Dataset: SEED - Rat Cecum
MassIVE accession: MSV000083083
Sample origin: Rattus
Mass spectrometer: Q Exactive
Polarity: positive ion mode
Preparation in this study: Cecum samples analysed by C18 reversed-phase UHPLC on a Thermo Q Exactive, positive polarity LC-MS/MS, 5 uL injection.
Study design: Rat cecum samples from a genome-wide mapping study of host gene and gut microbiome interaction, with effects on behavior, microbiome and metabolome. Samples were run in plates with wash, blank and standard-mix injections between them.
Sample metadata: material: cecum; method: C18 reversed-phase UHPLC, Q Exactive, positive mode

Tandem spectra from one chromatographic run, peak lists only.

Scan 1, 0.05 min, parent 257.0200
192.9600 : 56; 189.0323 : 298; 140.0682 : 230; 132.0928 : 60; 111.0893 : 999; 66.0265 : 46

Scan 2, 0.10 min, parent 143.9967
122.0191 : 229; 121.9663 : 46; 120.9807 : 68; 120.0235 : 225; 102.9701 : 134; 102.9482 : 44; 97.0076 : 70; 84.9597 : 999

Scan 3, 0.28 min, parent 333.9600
315.9538 : 68; 243.1335 : 145; 214.0685 : 66; 214.0063 : 999; 186.9118 : 67; 164.9300 : 775; 143.0316 : 57; 142.9480 : 68; 84.0808 : 99

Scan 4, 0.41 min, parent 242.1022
242.1001 : 781; 225.1242 : 49; 225.0939 : 51; 224.0909 : 999; 206.0785 : 128; 196.1121 : 68; 196.0959 : 57; 164.0707 : 65; 162.0912 : 140; 152.0708 : 110; 142.0497 : 79; 134.0963 : 93; 126.0554 : 71; 124.0393 : 244; 101.0597 : 182; 84.0809 : 111; 82.0653 : 49; 55.0548 : 75

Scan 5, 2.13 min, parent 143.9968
122.0191 : 416; 121.9660 : 62; 120.9808 : 54; 120.0236 : 321; 102.9702 : 176; 97.0076 : 108; 84.9598 : 999

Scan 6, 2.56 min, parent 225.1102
225.1097 : 999; 126.0549 : 66; 113.0702 : 34; 101.0600 : 35; 89.8836 : 26; 79.0543 : 40; 52.9032 : 24

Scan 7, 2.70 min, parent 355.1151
355.1158 : 999; 315.1472 : 222; 257.8189 : 62; 186.8004 : 76; 84.0808 : 150; 53.9908 : 51

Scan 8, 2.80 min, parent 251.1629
251.1604 : 999; 196.1834 : 70; 134.8654 : 56; 59.8940 : 43

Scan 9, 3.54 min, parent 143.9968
128.0619 : 73; 122.0192 : 697; 121.9661 : 277; 120.0235 : 570; 103.0541 : 44; 102.9702 : 150; 97.0074 : 174; 84.9598 : 999; 60.9580 : 47

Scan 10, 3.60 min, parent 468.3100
468.3074 : 362; 344.1742 : 175; 156.0768 : 999; 110.0712 : 819

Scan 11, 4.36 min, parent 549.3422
430.3137 : 44; 425.2676 : 62; 301.1868 : 175; 300.1823 : 999; 299.1741 : 348; 144.0366 : 44; 125.9760 : 41

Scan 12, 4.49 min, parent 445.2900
427.2797 : 811; 381.2788 : 815; 324.8607 : 538; 308.2694 : 630; 239.1799 : 653; 185.1319 : 586; 145.1009 : 641; 121.1011 : 767; 105.0701 : 914; 95.0854 : 641; 86.1136 : 543; 79.0543 : 515; 75.0266 : 999

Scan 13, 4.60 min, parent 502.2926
502.2939 : 999; 247.0516 : 72; 78.8782 : 60

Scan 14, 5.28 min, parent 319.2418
319.2440 : 999; 289.7541 : 54; 263.1777 : 115; 223.1478 : 77; 209.1324 : 97; 159.1155 : 140; 121.1012 : 67; 93.0695 : 59

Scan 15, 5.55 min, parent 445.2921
445.2932 : 299; 378.4017 : 53; 135.0801 : 375; 119.0855 : 999; 69.0339 : 49

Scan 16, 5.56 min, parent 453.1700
453.1663 : 999; 298.2558 : 53; 294.8997 : 58; 187.1482 : 120; 119.0856 : 56; 113.9752 : 57; 109.1010 : 70; 84.0632 : 52; 83.1111 : 54; 79.9148 : 47

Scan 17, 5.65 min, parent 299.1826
299.1819 : 999; 253.1785 : 133; 99.9914 : 34

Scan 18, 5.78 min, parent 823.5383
467.2670 : 147; 450.2599 : 117; 449.2570 : 999; 432.2498 : 88; 431.2463 : 765; 413.2357 : 459

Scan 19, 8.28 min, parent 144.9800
121.9661 : 999; 103.9557 : 143; 62.9295 : 205

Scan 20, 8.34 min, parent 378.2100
356.1988 : 70; 355.1928 : 684; 353.1771 : 81; 338.1858 : 84; 337.1820 : 999; 335.1670 : 429; 333.1508 : 99; 279.7091 : 45

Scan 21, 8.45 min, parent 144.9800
121.9661 : 999; 103.9556 : 112; 62.9295 : 179

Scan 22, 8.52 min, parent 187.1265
187.1228 : 999; 145.9801 : 97; 122.9645 : 454; 88.0216 : 699; 83.0858 : 75; 70.0982 : 60

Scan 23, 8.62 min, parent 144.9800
121.9661 : 999; 103.9556 : 124; 62.9295 : 182

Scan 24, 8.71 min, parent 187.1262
187.1224 : 999; 123.9871 : 60; 122.9644 : 698; 88.0216 : 673

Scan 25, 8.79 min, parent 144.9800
121.9660 : 999; 103.9555 : 125; 62.9294 : 193

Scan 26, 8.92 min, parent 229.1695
229.1703 : 999; 106.0821 : 45

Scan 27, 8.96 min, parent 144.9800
121.9661 : 999; 120.9649 : 42; 103.9555 : 132; 62.9294 : 186

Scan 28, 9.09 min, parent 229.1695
229.1694 : 999; 229.1444 : 114; 228.2321 : 231; 228.1742 : 308

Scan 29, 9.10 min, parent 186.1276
186.1276 : 999; 154.9541 : 27; 145.9803 : 49; 122.9643 : 212; 121.9671 : 26; 120.9649 : 82; 88.0216 : 106; 83.0853 : 27

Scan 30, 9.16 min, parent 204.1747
204.1747 : 354; 154.9900 : 86; 131.9742 : 428; 113.9637 : 999; 72.9373 : 81

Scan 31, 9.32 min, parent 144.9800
144.9823 : 43; 121.9661 : 999; 103.9555 : 111; 62.9294 : 188

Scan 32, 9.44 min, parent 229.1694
229.1698 : 999; 152.0030 : 51

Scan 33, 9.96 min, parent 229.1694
229.1695 : 999; 129.2105 : 61; 103.5130 : 55; 85.9465 : 47; 74.3299 : 49; 70.2597 : 55; 69.3422 : 49

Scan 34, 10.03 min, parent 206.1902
206.1904 : 999; 184.0022 : 21; 165.9910 : 15; 156.9905 : 15; 133.9746 : 125; 116.9721 : 17; 115.9640 : 357

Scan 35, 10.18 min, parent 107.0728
107.0729 : 999; 92.0494 : 65; 90.0085 : 43; 83.0464 : 40

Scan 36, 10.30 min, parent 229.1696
229.1699 : 999; 130.3499 : 47; 102.4267 : 39; 79.8501 : 46; 73.3493 : 41; 58.0971 : 39; 56.6436 : 34; 54.1656 : 39; 51.2439 : 39

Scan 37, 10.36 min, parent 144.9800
121.9661 : 999; 103.9555 : 164; 62.9295 : 181

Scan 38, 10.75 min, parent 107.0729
107.0730 : 999; 89.0386 : 62; 60.9861 : 63

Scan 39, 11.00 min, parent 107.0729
107.0731 : 999; 95.0500 : 78; 76.9994 : 59; 62.0462 : 60

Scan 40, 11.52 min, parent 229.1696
229.1696 : 999; 71.0876 : 34; 70.9678 : 31

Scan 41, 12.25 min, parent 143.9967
122.0191 : 762; 121.9660 : 528; 120.9806 : 56; 120.9648 : 64; 120.0234 : 409; 103.9554 : 67; 102.9702 : 174; 102.0129 : 45; 97.0076 : 145; 84.9597 : 999; 78.9971 : 45; 62.9295 : 92

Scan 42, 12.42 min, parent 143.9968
122.0192 : 440; 121.9659 : 116; 120.9807 : 56; 120.9648 : 45; 120.0236 : 324; 102.9702 : 178; 102.9480 : 57; 97.0076 : 110; 84.9598 : 999; 83.9299 : 50
